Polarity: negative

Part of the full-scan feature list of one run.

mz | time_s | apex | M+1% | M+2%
176.090 | 560 | 1.1e6 | - | -
175.025 | 561 | 3.3e9 | 7 | 1
351.058 | 561 | 1.5e8 | 13 | 3
115.004 | 561 | 6.3e7 | - | -
87.009 | 561 | 1.5e7 | - | -
127.004 | 561 | 7.4e6 | - | -
86.001 | 561 | 2.4e6 | - | -
112.988 | 561 | 1.1e6 | - | -
361.048 | 561 | 1.1e6 | - | -
175.315 | 561 | 9.6e5 | - | -
549.058 | 561 | 9.4e5 | - | -
114.020 | 563 | 3.9e6 | - | -
253.003 | 563 | 2.1e6 | - | -
375.003 | 564 | 1.8e6 | 18 | 2
421.097 | 564 | 6.8e5 | - | -
362.037 | 564 | 7.9e6 | 16 | 5
175.001 | 564 | 3.1e6 | - | -
175.009 | 564 | 2.3e6 | - | -
131.035 | 564 | 1.4e6 | - | -
393.014 | 564 | 1.3e6 | - | -
351.080 | 564 | 1.0e6 | 5 | -
351.076 | 564 | 6.1e5 | 9 | -
186.005 | 566 | 1.9e7 | 7 | -
175.086 | 566 | 1.5e7 | - | -
174.961 | 566 | 8.5e6 | - | -
116.007 | 566 | 2.7e6 | - | -
351.035 | 566 | 8.2e5 | - | -
358.047 | 567 | 8.2e6 | - | -
373.040 | 567 | 5.5e6 | - | -
175.038 | 567 | 5.3e6 | - | -
360.047 | 567 | 4.0e6 | - | -
349.060 | 567 | 3.3e6 | - | -
85.030 | 567 | 1.6e6 | - | -
83.014 | 567 | 9.1e5 | - | -
175.054 | 569 | 1.3e6 | - | -
174.976 | 569 | 1.0e6 | - | -
117.008 | 569 | 6.4e5 | - | -
359.044 | 570 | 3.2e7 | - | -
175.039 | 570 | 2.5e6 | - | -
174.963 | 571 | 1.1e7 | - | -
175.019 | 573 | 6.1e7 | 13 | -
175.018 | 573 | 2.3e7 | - | -
351.042 | 573 | 2.5e6 | - | -
351.073 | 573 | 2.4e6 | - | -
154.999 | 573 | 7.9e5 | - | -
306.078 | 574 | 2.6e7 | - | -
308.073 | 574 | 1.1e6 | - | -
482.110 | 574 | 8.2e5 | - | -
111.009 | 576 | 2.0e6 | - | -
307.081 | 577 | 2.3e6 | - | -
359.059 | 577 | 1.1e6 | - | -
306.065 | 577 | 7.1e5 | - | -
534.124 | 580 | 3.0e6 | 20 | 4
175.090 | 580 | 1.5e6 | - | -
102.056 | 583 | 9.7e5 | - | -
305.052 | 583 | 6.7e5 | - | -
146.046 | 585 | 7.0e7 | 6 | -
128.036 | 585 | 8.6e6 | 6 | -
175.087 | 585 | 2.0e6 | - | -
152.060 | 585 | 1.0e6 | - | -
319.049 | 586 | 1.7e6 | 10 | 1
101.025 | 586 | 1.6e6 | - | -
182.059 | 588 | 2.2e6 | - | -
96.970 | 589 | 2.6e6 | - | -
244.060 | 589 | 2.0e6 | 8 | -
161.009 | 589 | 8.9e5 | - | -
174.965 | 590 | 1.4e6 | - | -
174.041 | 592 | 5.8e6 | - | -
175.036 | 592 | 7.8e5 | - | -
175.084 | 592 | 7.3e5 | - | -
94.981 | 593 | 2.5e6 | - | -
132.030 | 593 | 1.4e6 | - | -
375.039 | 595 | 3.8e6 | - | -
137.041 | 595 | 9.8e5 | - | -
394.068 | 596 | 7.2e5 | - | -
395.065 | 598 | 2.8e6 | 13 | -
393.049 | 598 | 2.8e6 | 14 | -
75.009 | 598 | 1.4e6 | - | -
277.057 | 598 | 1.1e6 | 15 | 63
361.023 | 598 | 6.0e5 | 18 | -
392.053 | 599 | 7.2e5 | - | -
347.040 | 599 | 1.0e7 | 10 | 4
171.007 | 601 | 2.6e7 | 3 | -
363.034 | 601 | 1.9e6 | 11 | -
218.031 | 601 | 6.8e5 | - | -
343.021 | 602 | 5.7e6 | 6 | 3
75.009 | 602 | 2.0e6 | - | -
381.045 | 602 | 8.9e5 | 11 | -
78.959 | 602 | 6.4e5 | - | -
87.009 | 604 | 2.2e6 | - | -
164.057 | 605 | 1.4e6 | 7 | -
128.036 | 605 | 1.1e6 | - | -
377.054 | 607 | 9.2e5 | 12 | -
426.023 | 608 | 4.4e6 | 12 | 3
87.009 | 610 | 3.7e6 | - | -
94.981 | 611 | 2.6e6 | - | -
367.053 | 612 | 1.3e7 | 14 | -
175.025 | 613 | 1.1e8 | - | -
385.063 | 613 | 9.7e6 | 14 | 3
115.004 | 613 | 2.2e6 | - | -
101.025 | 613 | 1.7e6 | - | -
319.049 | 613 | 9.7e5 | 9 | -
353.054 | 613 | 8.8e5 | 14 | -
365.054 | 616 | 9.6e5 | 12 | -
117.019 | 617 | 5.9e6 | 4 | -
606.076 | 617 | 3.7e6 | 21 | 6
165.041 | 617 | 1.9e6 | - | -
147.030 | 619 | 2.8e7 | 6 | 1
191.020 | 620 | 3.4e7 | - | -
129.020 | 620 | 1.8e7 | 6 | -
87.009 | 620 | 5.7e6 | 4 | -
99.009 | 620 | 2.7e6 | 4 | -
89.025 | 620 | 1.5e6 | - | -
128.036 | 620 | 9.6e5 | - | -
71.014 | 620 | 5.9e5 | - | -
111.009 | 622 | 2.9e6 | 6 | -
101.025 | 622 | 2.0e6 | 6 | -
85.030 | 622 | 1.2e6 | 6 | -
409.044 | 623 | 5.7e6 | 15 | 4
427.055 | 623 | 5.4e6 | 13 | 4
391.033 | 623 | 2.0e6 | 16 | -
408.048 | 623 | 1.5e6 | - | -
426.058 | 623 | 1.4e6 | - | -
94.981 | 623 | 2.9e6 | - | -
83.014 | 623 | 6.4e5 | 6 | -
209.031 | 625 | 1.4e7 | 7 | 2
87.009 | 625 | 5.4e6 | - | -
401.058 | 625 | 4.8e6 | 12 | 5
419.069 | 625 | 3.7e6 | 12 | -
383.048 | 625 | 2.7e6 | 14 | -
192.023 | 625 | 2.3e6 | - | -
163.025 | 632 | 2.3e6 | - | -
94.981 | 637 | 3.0e6 | - | -
75.009 | 637 | 1.6e6 | - | -
105.019 | 637 | 1.0e6 | - | -
333.060 | 645 | 1.0e6 | - | -
179.056 | 646 | 2.5e7 | 7 | 1
161.046 | 646 | 1.4e6 | - | -
173.010 | 646 | 1.2e6 | - | -
89.025 | 646 | 1.2e6 | - | -
128.036 | 646 | 8.0e5 | - | -
185.010 | 646 | 7.1e5 | - | -
105.019 | 647 | 7.7e6 | 3 | -
361.023 | 647 | 4.3e6 | 12 | 3
365.054 | 647 | 1.7e6 | 12 | -
395.028 | 647 | 1.6e6 | - | -
377.018 | 647 | 1.4e6 | 14 | 2
360.027 | 647 | 1.1e6 | - | -
441.070 | 647 | 1.0e6 | 17 | 4
321.064 | 647 | 6.3e5 | 9 | -
96.970 | 649 | 2.4e6 | - | -
319.012 | 650 | 2.5e6 | 11 | 2
177.004 | 650 | 2.3e6 | 7 | -
317.033 | 650 | 2.2e6 | 11 | 3
363.002 | 650 | 1.7e6 | 12 | 3
275.022 | 650 | 9.7e5 | 9 | -
318.016 | 650 | 6.2e5 | - | -
133.014 | 652 | 3.2e7 | 5 | 1
115.004 | 652 | 2.9e6 | 5 | -
94.981 | 653 | 2.4e6 | - | -
99.009 | 653 | 1.1e6 | 6 | -
168.991 | 653 | 8.2e5 | - | -
89.025 | 655 | 1.2e6 | - | -
289.033 | 655 | 6.5e5 | 10 | -
380.065 | 656 | 6.9e5 | 16 | -
349.023 | 656 | 1.6e6 | 10 | 3
425.039 | 658 | 1.0e6 | 13 | 4
393.013 | 659 | 3.5e6 | 14 | 4
392.017 | 659 | 8.4e5 | - | -
407.028 | 659 | 7.6e5 | 15 | 3
75.009 | 662 | 1.4e6 | - | -
527.958 | 664 | 3.3e6 | 25 | -
505.989 | 664 | 1.9e7 | 11 | 3
423.047 | 664 | 7.3e5 | - | -
134.987 | 664 | 6.1e5 | - | -
136.033 | 665 | 1.3e7 | - | -
175.025 | 665 | 1.2e7 | - | -
456.994 | 665 | 3.2e6 | 17 | 2
137.034 | 665 | 2.9e6 | - | -
263.476 | 665 | 2.7e6 | 25 | -
135.024 | 665 | 1.6e6 | - | -
426.021 | 665 | 1.3e6 | 10 | -
135.034 | 665 | 1.1e6 | - | -
423.023 | 667 | 1.3e8 | 14 | 4
422.028 | 667 | 3.1e7 | - | -
135.025 | 667 | 1.9e6 | - | -
135.035 | 667 | 1.9e6 | - | -
735.984 | 667 | 1.7e6 | 32 | 22
647.007 | 668 | 1.5e6 | 26 | 9
75.009 | 668 | 2.4e6 | - | -
135.072 | 668 | 1.4e6 | - | -
534.970 | 668 | 7.9e5 | 22 | -
438.983 | 670 | 1.8e6 | 16 | -
135.030 | 671 | 3.3e8 | - | -
207.015 | 671 | 9.0e7 | 7 | 2
415.038 | 671 | 5.5e6 | 15 | 5
137.034 | 671 | 3.3e6 | - | -
89.025 | 671 | 1.9e6 | - | -
117.019 | 671 | 1.8e6 | 6 | -
99.009 | 671 | 8.2e5 | - | -
